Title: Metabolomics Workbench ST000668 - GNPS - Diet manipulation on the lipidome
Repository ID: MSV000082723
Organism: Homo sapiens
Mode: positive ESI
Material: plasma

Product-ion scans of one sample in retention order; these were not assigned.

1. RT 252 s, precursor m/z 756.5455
156.1381 10
174.1496 48
184.0732 194
297.2805 111
412.3782 18
413.2619 21
414.2687 19
430.2456 35
430.3889 696
525.4608 11
543.4764 31
544.4836 26
561.4860 59
562.4893 126
579.2424 13
579.4571 999
579.5377 14
720.4771 10
738.5298 15
756.5520 509

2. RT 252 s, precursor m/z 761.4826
179.1057 35
184.0727 303
185.0749 15
219.1735 711
297.2775 51
297.2975 13
391.2890 10
412.3665 13
413.2631 45
413.3666 17
414.2717 50
430.2455 33
430.3866 442
436.3400 30
544.4981 12
561.4851 43
562.4895 109
579.4085 18
579.4579 752
579.5031 82
619.4037 14
738.5146 34
743.5365 73
744.4394 17
744.4788 19
756.4186 18
756.5507 999
761.4827 539

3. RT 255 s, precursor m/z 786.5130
59.0627 78
184.0726 47
755.5372 70
766.4160 285
768.5509 28
773.5184 999
786.5135 888

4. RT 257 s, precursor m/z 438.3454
149.0228 579
149.0525 10
150.0242 13
167.0337 111
189.0159 12
191.0703 38
209.0815 46
239.1499 21
261.1450 24
279.1559 86
301.1400 60
301.1642 17
324.3246 17
391.2827 508
391.3287 13
393.2981 15
413.2640 999
421.3567 16
436.3426 436

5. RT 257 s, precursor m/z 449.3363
59.0626 999
149.0227 201
150.0253 23
167.0343 86
191.0695 25
209.0802 53
279.1580 94
301.1424 36
391.2843 397
393.2964 30
397.2939 10
411.9359 10
413.2656 706
414.4943 14
431.2836 18
436.3431 250
438.3508 14
449.3329 107

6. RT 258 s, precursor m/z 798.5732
149.0219 144
163.1108 11
167.0322 37
184.0721 747
219.1726 225
261.1476 18
279.1599 55
279.2291 14
314.1089 15
391.2836 682
413.2648 179
436.3420 60
449.3378 59
478.3500 14
478.3892 101
532.2675 17
541.4625 18
559.4734 77
576.4916 65
613.4728 51
672.4014 14
728.4650 52
737.4484 16
745.4866 361
745.5544 11
750.4430 495
750.5508 22
778.5378 760
778.5967 16
779.5761 27
780.5465 779
796.5441 999

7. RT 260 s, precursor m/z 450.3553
59.0627 999
60.0651 105
60.0831 112
149.0223 50
167.0344 14
279.1607 13
391.2828 45
433.1499 11

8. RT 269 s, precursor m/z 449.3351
59.0628 480
163.0746 23
312.3250 330
338.3405 27
360.3227 999
364.7370 11
383.3326 98
383.3972 135
449.3295 63

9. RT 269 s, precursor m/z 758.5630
184.0728 205
303.3074 56
312.3283 63
321.3143 114
337.2653 17
338.3402 999
360.3237 220
383.3313 36
383.3976 27
449.3390 22
675.3153 29
675.5418 11
675.6757 390
738.5035 23
740.5577 50
740.5970 14
756.4827 14
756.5497 301
758.5690 233

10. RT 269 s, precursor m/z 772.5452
125.0000 10
184.0727 573
185.0789 15
240.2274 12
268.2631 15
282.2748 14
303.3031 57
312.3251 59
321.3161 97
337.2884 12
338.3411 999
360.3237 212
383.3296 29
383.4028 21
435.3320 12
435.3880 18
449.3394 53
675.3057 10
675.5620 15
675.6708 364
740.5552 56
740.5776 24
754.5359 105
756.5511 379
756.5931 33
758.4696 12
758.5638 462
772.5466 958

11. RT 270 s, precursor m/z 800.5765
149.0227 21
184.0730 457
185.0759 10
391.2837 124
392.2863 17
393.2969 16
613.4774 43
737.4709 68
739.4801 16
756.5526 435
772.5421 12
774.5644 174
778.5373 103
780.5502 653
782.5663 999
796.5452 384
798.5616 382
800.5768 519

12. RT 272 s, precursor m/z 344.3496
152.0584 8
219.0551 6
229.0987 5
233.0342 12
241.1163 13
251.0429 6
279.0898 17
303.3005 19
321.1686 8
321.2287 13
321.3148 147
324.3244 185
327.0772 73
327.1940 8
344.3491 999
